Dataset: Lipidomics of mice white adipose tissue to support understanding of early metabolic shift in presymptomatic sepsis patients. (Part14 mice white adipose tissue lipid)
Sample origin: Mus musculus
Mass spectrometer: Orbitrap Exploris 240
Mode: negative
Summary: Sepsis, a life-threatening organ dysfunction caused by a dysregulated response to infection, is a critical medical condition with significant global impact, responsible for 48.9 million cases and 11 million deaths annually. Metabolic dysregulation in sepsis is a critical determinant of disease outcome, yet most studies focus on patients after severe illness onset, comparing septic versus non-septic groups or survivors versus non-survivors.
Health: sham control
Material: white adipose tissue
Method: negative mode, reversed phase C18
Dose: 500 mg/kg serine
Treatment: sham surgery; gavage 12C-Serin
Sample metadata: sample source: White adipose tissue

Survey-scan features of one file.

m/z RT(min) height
257.819 3.12 1.0e5
255.822 3.12 9.4e4
209.834 3.12 9.3e4
493.242 3.13 2.5e5
299.002 3.13 1.5e5
502.138 3.13 1.3e5
229.874 3.13 1.2e5
261.892 3.13 1.1e5
504.135 3.13 9.7e4
522.136 3.14 6.6e5
486.159 3.14 4.7e5
655.068 3.14 2.7e5
516.147 3.14 1.4e5
745.118 3.15 4.9e5
507.121 3.15 1.3e5
809.576 3.16 6.0e5
700.168 3.16 3.9e5
789.445 3.16 2.4e5
717.105 3.16 2.0e5
316.887 3.16 1.2e5
716.142 3.16 1.1e5
394.891 3.16 9.5e4
576.863 3.16 9.1e4
772.453 3.17 7.5e5
632.181 3.17 5.3e5
440.889 3.17 4.3e5
445.275 3.17 3.2e5
457.297 3.17 3.0e5
310.931 3.17 2.9e5
762.425 3.17 2.7e5
508.282 3.17 2.3e5
541.257 3.17 2.2e5
731.064 3.17 2.2e5
781.558 3.17 2.2e5
397.226 3.17 2.0e5
446.905 3.17 1.5e5
415.115 3.17 1.4e5
603.228 3.17 1.4e5
1005.499 3.17 1.4e5
693.112 3.17 9.7e4
440.223 3.17 9.4e4
617.205 3.17 9.1e4
836.142 3.17 9.0e4
424.911 3.17 8.9e4
277.184 3.18 7.8e5
291.200 3.18 6.9e5
457.226 3.18 6.5e5
403.306 3.18 5.0e5
293.179 3.18 4.6e5
1470.183 3.18 4.5e5
472.176 3.18 4.1e5
841.489 3.18 4.0e5
309.174 3.18 4.0e5
840.488 3.18 3.9e5
305.215 3.18 3.9e5
790.586 3.18 3.2e5
248.900 3.18 3.0e5
738.473 3.18 3.0e5
677.139 3.18 2.9e5
523.252 3.18 2.7e5
936.419 3.18 2.7e5
353.200 3.18 2.6e5
780.520 3.18 2.5e5
1081.904 3.18 2.5e5
231.932 3.18 2.5e5
739.566 3.18 2.4e5
868.430 3.18 2.4e5
639.557 3.18 2.4e5
343.995 3.18 2.4e5
541.165 3.18 2.3e5
837.490 3.18 2.3e5
337.205 3.18 2.2e5
417.112 3.18 1.9e5
1469.182 3.18 1.8e5
845.491 3.18 1.8e5
768.156 3.18 1.6e5
500.228 3.18 1.5e5
310.870 3.18 1.5e5
427.178 3.18 1.4e5
859.569 3.18 1.3e5
913.389 3.18 1.2e5
777.414 3.18 1.2e5
381.231 3.18 1.2e5
625.124 3.18 1.2e5
845.401 3.18 1.2e5
441.252 3.18 1.2e5
319.231 3.18 1.2e5
429.179 3.18 1.2e5
522.195 3.18 1.1e5
378.857 3.18 1.1e5
999.481 3.18 1.1e5
479.193 3.18 1.0e5
608.151 3.18 9.9e4
821.116 3.18 9.6e4
249.978 3.19 6.3e5
570.211 3.19 5.9e5
381.174 3.19 5.1e5
320.886 3.19 3.4e5
609.151 3.19 3.2e5
378.918 3.19 2.8e5
709.520 3.19 2.4e5
810.579 3.19 1.8e5
638.198 3.19 1.6e5
205.988 3.19 1.5e5
706.186 3.19 1.4e5
806.462 3.19 1.4e5
456.861 3.19 1.4e5
491.359 3.19 1.3e5
446.845 3.19 1.3e5
540.164 3.19 1.2e5
248.960 3.19 1.2e5
525.186 3.19 1.1e5
411.206 3.19 1.0e5
226.966 3.19 1.0e5
1004.405 3.19 9.5e4
975.360 3.19 8.9e4
859.458 3.20 3.3e5
807.576 3.20 2.8e5
597.079 3.20 2.4e5
857.462 3.20 2.3e5
371.066 3.20 2.0e5
239.903 3.20 1.7e5
602.134 3.20 8.7e4
648.154 3.20 8.7e4
299.027 3.22 2.4e5
443.223 3.22 1.7e5
455.318 3.22 1.5e5
377.273 3.22 1.3e5
519.104 3.22 9.0e4
442.090 3.23 6.1e5
486.159 3.23 3.9e5
480.171 3.23 2.9e5
452.119 3.23 2.0e5
505.172 3.23 1.7e5
454.116 3.23 1.3e5
502.102 3.23 1.2e5
400.147 3.23 1.1e5
560.182 3.23 1.1e5
522.135 3.24 6.5e5
410.176 3.24 1.9e5
516.147 3.24 1.3e5
207.976 3.24 1.2e5
517.277 3.24 9.4e4
545.272 3.24 8.7e4
463.095 3.25 3.0e5
694.090 3.25 1.9e5
489.829 3.25 1.3e5
543.145 3.25 1.3e5
757.075 3.25 9.7e4
665.137 3.26 5.8e5
684.058 3.26 5.5e5
567.088 3.26 4.4e5
593.122 3.26 1.9e5
594.122 3.26 1.5e5
699.108 3.26 1.4e5
737.994 3.27 5.7e5
203.074 3.27 2.0e5
1201.187 3.27 1.8e5
916.307 3.27 1.5e5
227.493 3.27 1.1e5
201.071 3.27 1.1e5
449.079 3.28 6.7e5
598.131 3.28 5.2e5
203.087 3.28 4.9e5
575.106 3.28 4.9e5
1125.188 3.28 4.6e5
607.137 3.28 4.3e5
720.011 3.28 3.6e5
678.061 3.28 3.3e5
730.040 3.28 3.1e5
658.004 3.28 2.3e5
623.109 3.28 2.2e5
683.007 3.28 2.2e5
739.993 3.28 2.0e5
695.110 3.28 1.7e5
491.090 3.28 1.7e5
685.002 3.28 1.3e5
684.089 3.28 1.1e5
228.960 3.28 1.0e5
697.109 3.28 9.1e4
668.033 3.29 7.0e5
649.130 3.29 6.3e5
1124.188 3.29 3.7e5
693.035 3.29 3.6e5
906.279 3.29 2.6e5
694.110 3.29 2.0e5
625.030 3.29 1.9e5
697.047 3.29 1.6e5
880.262 3.29 1.3e5
687.017 3.29 1.2e5
629.265 3.29 1.2e5
918.308 3.29 1.1e5
625.105 3.29 9.6e4
606.141 3.29 9.6e4
748.046 3.30 3.2e5
850.056 3.30 1.2e5
882.261 3.30 1.1e5
346.018 3.30 9.6e4
762.057 3.30 9.6e4
744.047 3.31 6.2e5
